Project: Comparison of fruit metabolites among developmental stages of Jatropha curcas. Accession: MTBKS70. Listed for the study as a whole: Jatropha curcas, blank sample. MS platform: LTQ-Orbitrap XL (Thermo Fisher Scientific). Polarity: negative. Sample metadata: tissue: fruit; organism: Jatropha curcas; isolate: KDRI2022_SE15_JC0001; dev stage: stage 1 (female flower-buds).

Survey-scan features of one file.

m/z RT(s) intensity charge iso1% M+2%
573.033 1185 1.4e5 2 85 -
505.098 1187 6.4e5 1 19 -
435.129 1187 3.3e5 1 21 -
793.187 1187 1.6e5 2 104 -
579.062 1187 1.4e5 2 55 -
1101.068 1188 5.4e5 1 57 21
1004.260 1188 3.6e5 1 44 -
691.127 1188 3.1e5 - - -
875.120 1188 2.3e5 1 49 74
159.066 1188 1.8e5 - - -
493.098 1188 1.8e5 - - -
983.098 1188 1.7e5 1 55 -
965.088 1188 1.4e5 - - -
645.054 1188 1.4e5 - - -
532.139 1190 1.1e6 1 23 -
839.188 1190 7.3e5 1 42 -
999.275 1190 2.2e5 1 58 -
1127.197 1190 1.5e5 2 111 -
402.999 1191 6.1e5 1 18 65
1173.290 1191 2.9e5 - - -
1455.867 1191 2.6e5 - - -
563.160 1191 1.6e5 - - -
139.004 1191 1.6e5 - - -
563.115 1191 1.5e5 1 35 -
1409.862 1193 6.6e5 - - -
747.177 1193 6.1e5 1 34 -
1410.363 1193 5.2e5 - - -
1127.789 1193 4.8e5 - - -
912.249 1193 3.3e5 1 43 -
1039.180 1193 2.5e5 2 86 -
140.011 1193 2.5e5 - - -
124.017 1193 2.0e5 - - -
1321.253 1193 2.0e5 2 168 -
1163.263 1193 1.8e5 1 41 -
1476.397 1193 1.8e5 1 80 30
168.006 1193 1.8e5 - - -
1130.190 1194 4.6e5 2 111 -
1412.264 1194 2.7e5 2 139 -
723.192 1196 1.2e6 1 41 9
1287.340 1196 6.1e5 1 71 26
